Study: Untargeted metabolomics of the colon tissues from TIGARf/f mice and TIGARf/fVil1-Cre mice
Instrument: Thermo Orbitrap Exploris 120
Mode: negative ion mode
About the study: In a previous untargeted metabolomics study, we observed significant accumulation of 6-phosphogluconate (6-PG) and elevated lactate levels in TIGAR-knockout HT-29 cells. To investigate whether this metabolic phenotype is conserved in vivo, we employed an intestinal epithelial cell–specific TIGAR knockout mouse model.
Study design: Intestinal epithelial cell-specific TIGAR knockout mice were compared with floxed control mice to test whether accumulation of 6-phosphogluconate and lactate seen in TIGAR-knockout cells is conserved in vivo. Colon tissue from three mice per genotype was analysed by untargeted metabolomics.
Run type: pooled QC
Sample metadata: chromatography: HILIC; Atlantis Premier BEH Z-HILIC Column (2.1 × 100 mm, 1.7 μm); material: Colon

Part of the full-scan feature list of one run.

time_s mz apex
220 181.0718 1.0e6
220 71.0139 9.5e5
220 101.0244 7.8e5
220 217.1194 1.1e6
220 510.1827 8.0e5
220 113.0245 6.6e5
220 88.0404 3.9e5
221 238.9939 1.5e6
221 130.0874 6.2e5
221 320.9971 4.2e5
221 157.9942 1.1e6
221 168.9894 9.5e5
222 71.8755 4.4e5
222 158.9949 7.4e5
222 159.9654 4.0e5
222 187.0014 9.0e5
223 134.9434 5.5e5
223 330.8979 5.9e5
223 730.8770 5.5e5
223 352.9297 4.3e5
223 132.9464 1.7e6
223 728.8790 1.1e6
223 428.8746 6.2e5
224 230.9234 4.2e5
224 328.9005 1.4e6
224 632.8998 5.7e5
224 82.9839 5.5e5
224 382.9549 4.5e5
224 526.8517 4.0e5
224 82.7619 1.0e6
224 426.8771 9.3e5
224 828.8544 4.2e5
224 982.7398 6.7e5
225 524.8542 5.3e5
225 436.9058 7.5e5
225 139.9755 7.4e5
225 720.8082 5.5e5
225 945.8067 4.8e5
225 534.8831 4.6e5
225 843.8330 4.1e6
225 652.8708 6.4e5
225 356.9469 6.2e5
225 624.8290 4.3e5
226 650.8716 4.7e6
226 202.0788 4.0e6
226 1038.7832 3.6e6
226 846.8261 3.3e6
226 82.7619 1.7e6
226 201.0710 1.2e6
226 142.9752 1.1e6
226 749.8525 7.6e5
226 338.9286 7.1e5
226 622.8313 6.2e5
226 257.9693 5.5e5
226 256.9722 4.3e5
226 553.8983 4.1e5
226 203.0866 2.2e6
226 159.9923 8.2e5
226 335.9296 6.6e5
226 632.8601 4.7e5
226 1042.7803 9.8e5
226 944.8033 1.9e6
226 93.6484 8.7e5
226 651.8755 8.5e5
226 82.9839 7.9e5
226 629.8603 4.1e5
227 748.8489 3.7e6
227 71.8755 2.8e6
227 454.9172 2.8e6
227 552.8943 2.5e6
227 72.0975 1.3e6
227 750.8473 6.3e5
227 990.7945 6.1e5
227 93.8704 5.1e5
227 433.9062 4.3e5
227 71.9870 3.9e5
227 1041.7842 8.7e5
228 980.7413 7.2e5
228 141.0169 4.7e6
228 882.7646 9.4e5
228 686.8108 1.3e6
228 588.8340 7.8e5
228 506.8881 6.2e5
228 408.9109 5.6e5
229 630.9019 1.4e6
229 784.7880 1.1e6
229 688.8090 7.7e5
229 310.9344 7.5e5
229 826.8561 6.9e5
229 786.7861 6.6e5
229 884.7631 6.3e5
229 604.8654 4.0e5
229 434.9476 2.4e6
229 532.9248 1.4e6
229 179.0561 1.3e6
229 338.9685 5.9e5
229 156.9875 5.6e5
229 167.0210 3.9e6
229 336.9710 3.0e6
229 157.9942 3.5e6
229 103.0037 6.6e5
230 145.0143 6.2e5
230 163.0248 6.7e5
231 238.9939 1.8e6
231 158.9950 4.1e5
231 173.0931 8.3e5
232 85.0043 4.2e5
232 102.0561 4.1e5
232 89.0244 4.0e6
232 165.0404 7.4e5
233 146.0823 5.6e5
233 228.0280 7.8e5
234 161.0455 5.5e5
234 168.9893 9.6e5
234 146.0823 5.6e5
234 130.0510 3.9e6
234 89.0244 3.8e6
234 165.0404 1.9e6
234 79.9573 6.5e5
234 125.0179 5.2e5
234 132.0666 3.9e5
235 75.0088 8.4e5
235 166.0292 4.7e5
235 186.0174 5.2e5
235 126.0032 3.8e6
235 173.0931 2.9e6
235 221.9844 1.9e6
235 163.0248 1.3e6
235 170.0435 6.2e5
235 417.9381 5.3e5
235 83.0251 4.7e5
235 228.0392 4.6e5
235 221.0307 4.0e5
235 130.0622 3.0e6
235 79.9573 2.8e6
235 251.0110 1.3e6
235 293.0217 8.4e5
235 206.0105 6.7e5
236 293.0328 3.3e6
236 235.0370 7.2e5
236 224.9589 4.1e5
236 180.0594 4.8e6
236 130.0510 3.0e6
236 342.0261 1.9e6
236 71.0138 1.1e6
236 326.0528 7.5e5
236 325.9955 5.8e5
237 161.0455 3.5e6
237 143.0350 1.4e6
237 162.0772 1.3e6
237 612.9189 9.3e5
237 146.0823 8.9e5
237 99.0451 4.5e5
237 208.9850 4.3e5
237 73.0295 4.0e5
237 75.0088 2.8e6
237 125.0064 2.6e6
237 105.0194 1.1e6
237 410.1269 7.6e5
237 332.0446 7.6e5
237 507.1501 7.1e5
237 163.0248 4.2e6
237 449.9482 9.8e5
237 699.9777 4.2e5
237 574.9631 1.6e6
237 824.9924 5.7e5
237 119.9760 5.0e5
238 245.0125 2.4e6
238 433.9742 3.9e5
238 789.0329 4.1e5
238 413.9885 4.1e5
238 130.0510 3.6e6
238 411.9921 2.2e6
238 787.0365 1.1e6
238 539.0032 7.5e5
238 576.9598 4.5e5
238 558.9892 4.4e5
239 662.0218 9.9e5
239 163.0248 3.5e6
239 128.0354 4.3e5
239 89.0244 3.9e6
239 202.0788 3.5e6
239 149.0456 4.0e5
240 307.0671 6.8e5
240 75.0088 3.0e6
240 118.0510 2.3e6
240 211.0013 9.9e5
241 300.0395 1.8e6
241 248.9357 4.1e5
241 191.0197 3.2e6
241 101.0244 3.1e6
241 74.0247 1.7e6
241 335.0495 7.0e5
241 323.0792 5.6e5
241 85.0295 3.9e5
241 292.0358 4.9e6
241 75.0088 3.7e6
241 279.0529 1.3e6
241 266.9463 9.0e5
241 119.0350 8.8e5
241 168.0181 8.1e5
241 117.0194 8.0e5
241 278.0566 4.1e5
241 114.0561 6.2e5
242 793.0914 6.0e5
242 96.0203 4.5e5
242 668.0765 4.6e5
242 273.0076 4.2e5
242 299.0876 4.0e5
242 537.0071 3.4e6
243 999.1094 6.6e5
243 80.9652 5.9e5
243 761.1901 5.7e5
243 1001.1059 3.9e5
244 749.0805 4.6e6
244 624.0659 4.5e6
244 505.1060 3.8e6
244 755.1354 2.5e6
244 880.1501 2.0e6
244 380.0910 1.7e6
244 511.1607 4.0e5
244 71.0139 3.7e6
244 203.0866 3.5e6
244 874.0950 2.8e6
244 106.9808 1.1e6
244 886.2046 9.4e5
244 1005.1641 8.1e5
244 912.0508 6.4e5
244 288.9748 5.8e5
244 882.1467 5.7e5
244 630.1208 4.3e6
244 115.0037 3.4e6
244 81.9531 9.7e5
244 636.1755 8.6e5
244 125.0045 2.6e6
244 201.0710 1.4e6
244 244.9395 1.3e6
244 521.0330 7.0e5
244 116.0717 6.2e5
244 881.1519 6.1e5
244 396.0182 6.1e5
244 299.0217 4.7e5
245 147.0299 1.6e6
245 270.0289 7.8e5
245 757.1311 6.1e5
245 378.1036 5.7e5
245 268.0133 4.5e5
245 543.0619 4.0e5
245 89.0244 4.9e6
245 115.0037 4.6e6
245 226.9289 1.3e6
245 289.0373 8.9e5
245 83.0138 6.7e5
245 87.0088 1.7e6
245 255.2330 8.5e5
245 272.0583 3.9e5
245 103.0037 4.9e6
245 119.9761 3.3e6
245 124.0050 2.5e6
245 305.0450 1.2e6
245 319.0478 4.4e5
245 245.0432 4.1e5
245 85.0295 4.1e5
246 191.0197 3.3e6
246 147.0299 2.8e6
246 129.0194 2.4e6
246 99.0088 1.4e6
246 279.0529 1.0e6
246 309.0635 1.0e6
246 162.0772 9.7e5
246 83.0251 5.9e5
246 558.9890 5.8e5
246 433.9741 5.7e5
246 211.0394 4.4e5
246 339.0735 4.4e5
246 103.0037 3.7e6
246 114.0561 9.5e5
246 142.9986 7.8e5
246 508.1290 7.1e5
246 116.0717 6.9e5
246 173.0091 6.9e5
246 436.1127 5.9e5
246 312.0371 2.6e6
246 208.9850 2.4e6
246 282.0265 2.3e6
246 72.0091 1.4e6
246 383.1137 8.5e5
246 130.0874 7.2e5
246 418.0002 5.4e5
247 281.0215 4.2e6
247 276.0701 3.2e6
247 235.0370 3.1e6
247 306.0807 3.0e6
247 275.0651 2.3e6
247 119.0543 2.2e6
247 181.0288 1.6e6
247 230.0646 1.2e6
247 241.0919 1.0e6
247 199.0700 1.0e6
247 283.1136 9.1e5
247 430.1563 6.7e5
247 149.0455 5.9e5
247 156.9909 4.8e5
247 287.0764 4.8e5
247 260.0883 4.2e5
247 255.0092 4.0e5
247 475.0896 9.1e5
247 212.0653 3.2e6
247 252.0466 1.4e6
247 376.0709 1.2e6
247 429.0533 9.9e5
247 544.0403 8.8e5
247 511.0566 7.8e5
247 294.0683 7.3e5
247 593.0603 6.9e5
247 675.0625 6.4e5
247 462.0369 6.2e5
247 549.9967 6.0e5
247 452.0195 4.0e6
247 370.0161 3.9e6
247 616.0258 3.4e6
247 416.0523 3.4e6
247 334.0497 3.0e6
247 534.0228 2.9e6
247 498.0554 2.5e6
247 580.0589 2.4e6
247 402.9996 2.1e6
247 288.0135 2.0e6
247 662.0618 2.0e6
247 744.0652 1.7e6
247 540.0776 1.6e6
247 622.0809 1.6e6
247 458.0740 1.6e6
247 505.1001 1.3e6
247 704.0839 1.2e6
247 786.0869 1.1e6
247 708.0461 1.1e6
247 626.0434 9.8e5
247 423.0969 8.9e5
247 587.1033 6.7e5
247 796.0061 4.4e5
248 774.0755 4.2e6
248 165.0404 2.8e6
248 698.0286 2.5e6
248 780.0317 2.1e6
248 650.0128 1.2e6
248 305.0083 1.1e6
248 862.0348 9.2e5
248 826.0678 7.8e5
248 669.1064 6.8e5
248 868.0894 5.8e5
248 156.0279 4.0e5
248 856.0784 2.7e6
248 938.0813 1.2e6
248 1020.0843 7.9e5
248 362.9813 7.5e5
248 944.0374 7.4e5
248 291.0075 2.1e6
248 895.0178 1.7e6
248 127.0013 1.7e6
248 124.0016 1.0e6
248 79.5606 9.0e5
248 203.0741 7.2e5
248 606.9294 5.5e5
248 405.0953 5.2e5
248 417.0555 4.0e5
248 389.0299 4.7e6
248 225.0242 1.6e6
248 171.0275 1.0e6
248 76.2561 5.0e5
248 99.0063 5.0e5
249 962.0505 4.5e6
249 201.0710 3.1e6
249 455.0133 1.1e6
249 266.9945 9.9e5
249 608.9909 9.3e5
249 280.9786 8.6e5
249 783.0258 7.8e5
249 427.0183 4.9e5
249 663.0463 4.8e5
249 118.9696 4.7e5
249 799.0466 3.2e6
249 537.0167 1.5e6
249 203.0822 1.5e6
249 469.0112 7.4e5
249 417.0363 4.6e5
249 137.7590 4.3e5
249 701.0226 1.5e6
249 373.0100 1.5e6
249 211.0013 5.7e5
250 209.0044 8.6e5
250 813.0152 2.5e6
250 881.0496 2.3e6
250 97.6723 1.0e6
250 444.9843 6.7e5
250 106.7838 6.6e5
250 288.0080 5.8e5
250 88.6722 4.6e5
250 217.0330 1.4e6
250 904.0085 7.6e5
